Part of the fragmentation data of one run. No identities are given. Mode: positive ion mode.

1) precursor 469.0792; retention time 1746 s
283.204;118
329.236;83
337.313;70
355.310;61
383.942;66
408.499;94
409.357;212
413.263;64
426.934;65
433.463;174
434.356;64
450.418;519
451.413;999
452.490;242

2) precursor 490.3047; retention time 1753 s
400.422;119
401.089;163
401.999;253
403.057;160
404.969;195
418.383;104
430.274;148
431.400;183
445.821;162
446.501;101
455.398;209
458.468;115
472.458;999
473.478;757

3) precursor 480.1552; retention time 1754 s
128.953;34
140.144;52
143.032;23
155.010;34
286.310;176
308.331;999
326.341;506
406.308;103
462.334;338

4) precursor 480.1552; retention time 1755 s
286.290;453
326.293;267
406.412;25
419.363;20
420.268;32
421.332;21
423.030;21
437.275;30
444.330;22
445.202;28
451.495;17
461.458;151
462.349;999
463.369;546

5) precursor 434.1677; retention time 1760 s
237.030;351
311.106;13
322.969;11
344.038;17
345.087;12
346.084;20
349.090;12
385.093;999
415.361;36
416.468;75
417.146;211

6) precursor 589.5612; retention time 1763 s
251.261;32
306.247;999
311.288;92
504.318;59
505.104;72
526.479;34
529.342;61
530.310;82
531.323;99
553.630;35
561.325;31
571.465;273
572.586;169
573.539;154

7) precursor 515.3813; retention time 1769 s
395.351;124
415.444;126
427.397;121
430.042;303
431.035;137
433.099;116
455.380;352
456.885;165
457.503;204
459.380;358
471.740;131
497.431;999
498.501;478
506.474;131

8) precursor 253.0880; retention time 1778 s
111.090;88
123.077;126
137.144;91
138.104;63
151.055;58
165.158;52
193.035;449
195.032;397
196.179;172
197.205;73
207.230;67
211.067;603
217.166;122
235.187;999

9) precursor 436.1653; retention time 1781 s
237.086;160
238.134;44
239.069;249
323.120;32
350.978;31
376.443;51
377.415;51
387.107;999
389.415;27
391.701;34
401.462;27
417.483;207
418.461;353
419.363;467

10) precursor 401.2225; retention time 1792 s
149.133;13
193.133;25
253.272;12
275.179;12
289.147;24
301.245;19
341.231;16
345.205;999
346.149;74
355.379;25
365.403;43
383.279;196
384.366;28
392.741;14

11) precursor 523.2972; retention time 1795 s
115.031;27
116.930;181
193.043;120
221.066;140
247.243;24
297.139;33
309.157;74
311.275;18
325.175;452
401.209;999
445.397;30
487.508;20
505.540;65
506.663;18

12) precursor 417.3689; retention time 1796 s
233.293;90
255.264;77
295.262;80
305.187;72
332.077;119
332.867;76
357.396;102
361.220;484
371.341;99
372.745;92
381.170;121
389.378;167
399.374;999
400.307;238

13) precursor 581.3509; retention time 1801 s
496.063;172
496.981;122
507.525;106
519.474;170
520.333;632
521.367;247
523.461;148
525.342;228
545.472;127
549.553;138
563.409;999
564.360;489
565.187;136
572.581;163

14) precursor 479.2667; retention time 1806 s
375.393;83
394.128;105
405.401;86
417.472;156
419.362;272
421.453;185
423.377;77
433.424;189
443.477;148
447.518;76
460.546;149
461.449;999
462.541;199
467.860;81

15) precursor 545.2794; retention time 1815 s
433.455;138
460.032;361
460.888;123
471.337;138
485.324;134
487.480;263
488.382;128
489.344;220
500.703;135
501.773;166
510.379;128
526.643;258
527.536;999
528.369;212

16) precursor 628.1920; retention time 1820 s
207.015;77
222.998;340
225.029;44
297.166;40
341.328;104
355.045;244
371.117;999
445.126;383
543.029;80
569.413;40
593.247;301
609.472;80
610.448;112
611.341;146

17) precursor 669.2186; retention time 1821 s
295.354;250
311.240;181
495.308;175
544.627;219
549.364;451
571.651;333
579.281;213
584.245;319
585.087;253
593.493;217
609.546;324
625.910;173
651.619;999
652.494;663

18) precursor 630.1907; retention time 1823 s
223.034;286
224.094;143
356.166;139
357.178;312
371.148;542
372.152;199
373.155;999
446.517;154
447.170;212
545.325;230
570.507;151
595.220;572
611.603;147
612.730;399

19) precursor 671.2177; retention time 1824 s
483.418;311
551.705;684
573.689;735
586.106;620
587.073;402
609.654;221
611.498;413
613.647;408
634.757;208
635.623;222
652.407;242
653.608;999
654.651;414
659.816;511

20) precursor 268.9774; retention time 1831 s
122.983;93
127.016;52
153.107;41
167.162;44
186.917;279
195.194;72
209.106;114
213.167;80
226.185;40
227.088;48
233.213;162
250.217;56
251.178;999
252.231;108

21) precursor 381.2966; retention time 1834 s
109.063;60
123.079;128
137.119;58
151.072;59
165.153;61
179.218;55
193.214;58
235.201;56
253.220;55
307.369;58
321.271;135
325.363;52
345.329;202
363.356;999

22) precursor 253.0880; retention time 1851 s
58.949;246
137.067;69
138.088;131
151.071;61
165.118;59
168.872;108
192.926;414
194.985;661
196.074;185
207.120;65
210.941;573
217.249;110
235.122;999
236.230;158

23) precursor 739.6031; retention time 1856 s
329.158;179
330.312;190
455.305;369
636.927;202
641.597;356
654.396;215
655.333;389
661.741;206
679.576;392
681.656;371
703.441;507
721.626;999
722.527;458
723.641;216

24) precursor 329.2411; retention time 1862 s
137.043;256
174.986;151
183.083;218
197.050;226
209.097;134
251.048;373
252.983;999
255.144;348
268.318;165
269.226;283
273.211;194
298.319;776
311.073;844
312.159;153

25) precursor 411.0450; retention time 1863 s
216.966;999
329.261;513
350.294;11
351.221;57
352.374;11
353.367;11
355.335;14
368.430;10
375.296;14
392.360;61
393.285;127
394.407;14

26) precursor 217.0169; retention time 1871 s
111.085;41
115.107;54
128.991;36
135.086;65
147.068;30
154.965;416
156.984;999
158.076;52
158.943;58
173.082;434
174.999;211
175.952;109
198.128;95
199.023;483

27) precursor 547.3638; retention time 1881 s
151.160;76
164.948;124
262.915;74
417.339;74
485.571;134
487.328;501
489.364;306
501.580;126
511.318;77
512.140;122
519.392;122
528.555;105
529.600;999
530.493;587

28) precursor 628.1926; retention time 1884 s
341.349;779
355.058;278
371.244;570
445.196;259
515.547;732
541.466;276
567.414;276
569.565;341
570.429;341
583.719;257
593.078;411
609.755;389
610.733;999
611.609;692

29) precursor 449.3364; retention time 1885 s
95.085;361
109.101;988
123.117;999
137.133;395
144.901;286
151.147;499
193.084;373
272.314;311
291.953;328
375.329;502
383.723;319
407.390;379
413.375;346
431.386;777

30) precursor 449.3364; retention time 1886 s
337.290;45
361.364;48
375.452;59
387.355;49
389.331;237
391.397;165
393.369;61
403.384;47
405.441;54
407.324;57
408.276;83
413.411;70
431.391;999
432.423;125

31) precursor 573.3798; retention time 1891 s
267.077;127
379.370;173
452.675;100
485.405;92
491.248;133
497.395;114
512.445;105
513.414;338
515.481;418
537.247;117
538.237;93
554.508;298
555.489;999
556.457;342

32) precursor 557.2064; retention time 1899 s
183.108;129
251.116;16
273.058;17
339.976;144
357.339;191
419.461;16
452.489;32
472.295;36
475.384;15
497.213;34
499.452;56
501.216;21
538.525;100
540.009;999

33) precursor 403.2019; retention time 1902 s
145.994;24
197.007;18
283.226;55
284.313;13
291.036;42
329.151;37
343.208;18
345.185;17
347.137;999
348.120;36
366.440;19
384.340;33
385.286;144
386.271;13

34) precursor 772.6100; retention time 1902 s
97.101;49
117.090;51
124.999;62
133.086;453
164.920;144
177.112;109
184.073;999
222.073;33
329.246;41
465.155;32
466.238;30
502.684;29
597.867;28
720.014;29

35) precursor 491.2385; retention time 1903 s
164.920;79
184.889;230
184.986;194
206.977;133
223.977;203
224.979;928
329.243;68
378.190;86
379.194;175
435.256;111
487.206;134
488.222;75
489.223;567
491.239;999

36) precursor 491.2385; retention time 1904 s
184.984;153
206.939;297
403.058;160
415.506;79
429.471;80
431.334;311
433.339;335
434.375;329
435.314;999
449.305;78
472.512;122
473.415;886
474.371;141
489.312;101

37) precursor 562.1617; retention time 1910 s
270.238;160
361.314;999
362.337;406
477.228;204
501.524;396
502.471;260
503.371;183
516.375;378
517.373;454
526.430;135
543.465;613
544.551;871
545.561;294
553.851;166

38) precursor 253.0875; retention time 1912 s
58.977;240
123.058;57
138.049;96
151.050;85
168.953;84
177.036;64
192.945;470
194.954;718
196.202;157
197.113;57
211.013;612
217.109;96
235.123;999
236.285;139

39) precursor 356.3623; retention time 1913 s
90.054;206
103.075;163
128.953;455
264.310;144
267.964;202
267.997;233
284.294;222
286.008;275
295.297;308
300.327;266
316.856;584
326.342;323
326.855;308
338.341;999

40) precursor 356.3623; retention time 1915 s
90.052;102
191.199;53
270.741;66
282.288;54
295.261;184
296.237;189
298.261;103
301.170;57
310.296;194
314.334;157
320.339;70
325.125;73
338.343;999
339.250;330

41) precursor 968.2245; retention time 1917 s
339.940;109
566.276;12
593.267;28
594.200;999
595.157;17
612.173;267
613.296;11
867.403;11
882.674;11
883.557;19
949.615;11
951.071;55

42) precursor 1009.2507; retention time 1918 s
639.738;311
775.508;191
871.707;219
922.431;289
923.973;642
924.602;999
927.279;214
931.742;200
949.411;304
966.693;626
967.565;196
990.904;224
991.608;311
995.553;291

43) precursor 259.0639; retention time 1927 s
111.092;208
156.996;231
159.064;270
171.203;330
175.157;402
189.073;235
196.194;201
199.191;999
201.186;488
203.151;341
215.912;258
217.052;590
241.158;967
242.179;644

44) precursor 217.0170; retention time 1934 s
111.027;56
114.017;43
115.048;52
128.921;60
147.109;41
155.055;455
157.050;999
158.119;77
162.016;32
173.066;338
174.913;93
175.999;104
189.118;59
199.145;412

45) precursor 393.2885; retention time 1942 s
113.026;320
114.093;174
148.938;913
149.891;842
150.915;566
166.948;165
167.940;168
263.070;141
279.186;182
280.141;786
281.115;999
335.279;393
375.321;661
376.258;220

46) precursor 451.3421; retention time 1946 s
123.059;41
253.209;42
257.149;37
366.979;46
369.214;57
391.256;137
393.385;95
394.221;45
395.312;47
406.790;39
408.004;45
415.446;95
433.398;999
435.508;43

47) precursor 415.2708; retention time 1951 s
171.005;99
172.008;51
189.016;177
190.019;95
301.141;490
302.144;999
303.146;105
415.272;810

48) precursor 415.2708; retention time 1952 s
170.978;42
188.982;37
301.182;465
302.183;999
303.185;209
397.345;61

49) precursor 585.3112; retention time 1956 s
195.054;546
413.291;170
473.460;104
500.423;166
511.400;146
525.122;112
525.776;118
527.515;142
529.541;196
541.498;108
549.397;156
567.482;999
568.637;363
576.844;101

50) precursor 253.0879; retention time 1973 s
59.079;137
138.124;61
140.046;63
155.103;61
169.106;87
179.172;61
193.086;357
194.089;56
195.006;532
196.133;239
210.953;657
217.176;154
235.158;999
236.206;148

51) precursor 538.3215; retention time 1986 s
104.107;454
128.953;23
167.979;477
184.073;85
281.050;21
283.050;24
304.904;38
322.913;29
360.838;30
419.851;120
477.270;999
478.865;121
495.281;61
538.323;904

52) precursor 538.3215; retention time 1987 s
167.896;87
281.115;20
283.132;12
339.304;10
419.988;12
477.349;999
478.325;70
479.009;20
480.343;20
502.558;11
503.945;18
505.281;49
520.432;114
521.265;131

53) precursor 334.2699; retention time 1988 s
151.075;205
163.148;152
194.127;118
204.233;144
215.216;178
219.206;96
237.210;158
274.245;282
276.210;92
288.304;111
290.145;107
306.730;136
316.349;999
317.383;244

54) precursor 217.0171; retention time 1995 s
111.089;51
115.045;121
122.938;54
129.040;58
155.010;531
157.108;999
158.083;97
160.189;40
161.130;63
173.023;445
175.097;92
175.998;135
199.148;567
200.176;38

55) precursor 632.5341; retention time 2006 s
364.301;58
475.466;37
476.445;197
477.454;269
478.460;94
518.489;235
519.475;999
520.460;689
521.506;56
559.592;35
560.702;29
614.571;33
615.545;50
616.644;47

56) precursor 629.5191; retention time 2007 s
363.269;50
364.312;28
389.323;14
431.399;50
461.464;11
475.486;143
476.467;209
487.455;15
501.473;30
517.511;204
518.461;999
543.490;50
558.549;35
615.558;33

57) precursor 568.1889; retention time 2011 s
162.960;16
297.134;22
355.035;32
371.042;450
483.186;25
503.136;39
507.476;30
508.450;19
509.345;16
517.563;15
519.117;999
549.615;50
550.670;81
551.584;30

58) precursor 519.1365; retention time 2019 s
97.041;179
116.940;180
128.953;404
147.066;230
149.045;524
214.052;192
281.050;999
299.062;441
341.007;228
346.059;179
359.021;171
363.273;306
364.282;305
415.041;311

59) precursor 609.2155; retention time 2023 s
355.254;161
393.432;182
487.288;118
489.372;151
524.220;243
527.336;217
545.434;155
548.840;209
549.794;199
551.179;350
553.413;148
590.769;351
591.587;999
592.517;873

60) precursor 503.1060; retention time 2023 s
147.066;393
149.045;860
167.055;79
221.084;275
239.096;53
281.051;999
299.061;562
326.965;370
341.017;268
344.976;332
348.361;147
349.365;46
359.028;126
415.036;520

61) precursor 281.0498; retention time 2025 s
123.060;99
149.108;40
153.048;45
165.015;69
192.810;40
207.152;54
221.276;66
222.245;40
223.183;49
235.192;95
239.129;50
245.137;338
263.155;999
264.217;297

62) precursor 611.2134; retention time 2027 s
251.188;126
355.030;781
356.073;999
375.734;106
411.204;117
498.461;100
526.054;184
538.665;120
550.733;157
551.423;229
553.460;369
592.802;155
593.499;625
594.477;349

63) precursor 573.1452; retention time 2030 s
345.293;80
373.434;123
374.155;94
488.078;122
513.213;217
515.264;301
516.081;99
524.160;418
530.895;106
537.672;145
554.404;183
555.455;999
556.509;158
563.790;80

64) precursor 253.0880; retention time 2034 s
59.089;125
111.095;51
138.028;63
151.036;95
169.058;95
189.167;53
193.021;362
195.024;355
196.134;169
197.152;78
211.048;508
217.187;117
235.198;999
236.248;119

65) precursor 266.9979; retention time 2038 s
95.085;36
109.065;20
109.101;21
121.101;24
123.080;39
169.086;71
179.035;37
207.128;20
209.914;41
223.978;304
224.978;999
227.925;291
237.921;180
249.166;21

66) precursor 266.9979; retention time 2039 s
122.954;158
137.048;60
141.115;58
151.082;93
169.108;194
207.113;153
209.119;115
211.123;63
221.188;119
225.065;91
231.218;144
248.310;176
249.179;999
250.130;81

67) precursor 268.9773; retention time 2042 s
123.022;100
137.100;70
163.136;86
180.966;78
186.957;254
195.008;63
205.247;61
209.217;78
210.097;68
223.224;60
227.066;79
233.164;241
251.173;999
252.113;70

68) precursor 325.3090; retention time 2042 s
95.085;142
97.065;55
97.101;103
109.101;123
111.117;64
121.101;65
123.117;83
135.117;115
149.132;82
265.988;47
282.315;129
289.289;92
307.299;463
325.306;999

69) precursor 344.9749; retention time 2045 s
121.023;155
135.165;166
175.049;252
189.152;256
203.098;458
217.187;182
235.086;196
249.089;205
261.260;175
263.068;259
285.156;260
295.221;223
313.209;999
327.223;265

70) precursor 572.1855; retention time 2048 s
372.935;204
374.066;87
375.116;139
378.321;60
487.200;80
507.090;53
514.543;72
521.205;53
522.386;115
523.156;999
553.578;230
554.502;217
555.506;263
563.203;164

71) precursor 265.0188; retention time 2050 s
111.106;50
123.098;78
149.064;50
151.092;64
153.070;67
163.200;72
177.046;74
205.227;52
206.092;196
207.044;130
219.133;66
229.119;57
246.134;106
247.133;999

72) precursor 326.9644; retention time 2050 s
164.920;82
308.303;40
326.964;999

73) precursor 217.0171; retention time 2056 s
109.131;31
111.077;23
114.996;35
121.081;91
123.065;58
143.056;28
154.987;525
156.025;22
157.037;999
157.969;199
173.029;556
175.108;180
175.987;160
199.142;671

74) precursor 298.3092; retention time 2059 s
211.090;18
220.125;16
238.140;36
239.226;19
252.186;31
253.290;31
254.022;17
256.156;52
262.122;17
263.251;69
280.150;254
281.176;149
282.125;16
298.306;999

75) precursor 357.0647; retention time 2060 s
156.174;264
184.206;999
185.210;125
212.237;976
213.241;125
240.268;260
266.999;285
267.999;357
268.996;737
285.010;334
286.010;456
287.007;930
338.376;268
357.067;490

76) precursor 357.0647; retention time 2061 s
184.194;168
212.210;147
213.261;53
267.079;227
267.984;179
268.964;999
269.954;41
271.012;48
286.124;58
287.040;157
328.394;59
338.391;514
339.332;336
341.181;104

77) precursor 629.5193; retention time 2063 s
363.273;15
364.282;8
388.282;7
431.336;178
461.334;24
475.398;76
487.398;26
500.407;8
517.397;337
543.461;73
556.467;9
557.477;9
614.498;16
629.521;999

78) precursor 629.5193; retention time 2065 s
364.322;42
431.385;231
461.407;48
475.459;87
476.561;22
487.437;78
500.500;18
517.444;999
518.405;41
543.492;169
557.612;16
573.607;13
599.679;19
614.508;12

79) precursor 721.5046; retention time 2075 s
95.019;68
128.954;151
173.923;71
178.886;66
184.073;999
185.077;74
265.750;65
314.220;65
442.926;63
578.625;68
639.252;78
666.773;85
684.218;72

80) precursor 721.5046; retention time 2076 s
184.066;267
553.462;207
597.679;170
606.732;310
623.663;209
636.251;208
658.475;164
661.371;422
663.376;350
664.166;148
678.422;196
699.297;249
703.744;999
704.692;280

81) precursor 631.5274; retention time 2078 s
140.107;85
363.273;85
364.277;145
431.336;147
432.339;454
433.341;301
475.397;187
476.401;551
477.404;269
518.400;308
519.402;301
544.464;85
545.465;103
631.528;999

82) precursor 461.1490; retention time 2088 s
128.954;655
138.126;449
149.023;297
152.842;265
153.942;257
294.871;251
306.203;999
365.266;403
375.865;269
392.277;415
405.219;301
406.289;413
443.320;947
443.393;390

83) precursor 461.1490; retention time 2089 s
289.220;162
322.187;95
392.242;309
401.323;129
403.268;164
404.248;113
405.287;169
406.410;133
425.376;103
431.485;111
442.508;202
443.337;999
444.341;145
453.350;100

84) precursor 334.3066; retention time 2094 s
210.169;128
220.278;77
222.265;122
249.261;189
250.210;159
252.237;94
256.230;124
264.294;286
274.297;344
290.353;113
298.305;239
302.362;242
316.372;999
317.345;197

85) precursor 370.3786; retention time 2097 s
95.085;44
97.101;32
109.101;30
116.968;191
118.984;28
123.117;23
128.953;22
159.015;26
195.036;999
268.949;70
310.996;51
329.007;37
352.356;170
353.043;31

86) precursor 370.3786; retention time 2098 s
97.134;33
194.926;120
268.946;50
295.008;43
310.372;85
311.094;51
323.391;102
328.996;486
334.384;106
335.397;94
340.373;37
352.369;999
353.201;167
355.057;224

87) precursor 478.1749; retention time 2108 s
109.101;144
128.953;221
164.920;124
179.106;166
180.979;98
208.170;124
219.028;85
236.129;90
249.232;85
270.315;89
270.991;96
287.858;88
300.326;999
419.850;110

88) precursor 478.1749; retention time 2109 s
109.040;92
300.293;621
320.251;70
339.337;87
364.327;113
365.257;175
371.095;999
393.083;121
418.315;169
419.215;119
435.211;83
459.421;637
460.382;833
461.266;306

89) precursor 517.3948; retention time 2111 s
360.307;25
362.261;73
363.267;84
364.301;195
388.346;37
390.338;47
430.442;28
431.351;999
444.394;25
459.456;45
461.303;222
487.409;356
499.447;96
500.431;29

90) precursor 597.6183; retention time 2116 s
298.235;575
299.271;999
300.242;411
443.440;37
467.485;29
486.487;47
512.666;44
536.531;32
537.529;45
553.555;31
561.461;35
579.520;178
580.480;531
581.565;56

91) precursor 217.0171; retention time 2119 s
95.056;38
111.055;62
114.132;100
114.977;55
135.064;49
155.020;597
157.021;999
157.987;141
160.190;41
172.979;808
174.986;174
176.029;147
198.174;60
199.035;709

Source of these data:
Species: Homo sapiens
Mass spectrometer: LTQ Orbitrap Velos
Study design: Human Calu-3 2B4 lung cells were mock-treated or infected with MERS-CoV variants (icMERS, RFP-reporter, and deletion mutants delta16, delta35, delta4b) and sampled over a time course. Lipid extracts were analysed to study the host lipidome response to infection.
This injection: time: 0 hours; treatment: MERS-CoV expressing RFP infection; material: Calu-3 2B4 cells; method: lipidomics, positive mode
Project: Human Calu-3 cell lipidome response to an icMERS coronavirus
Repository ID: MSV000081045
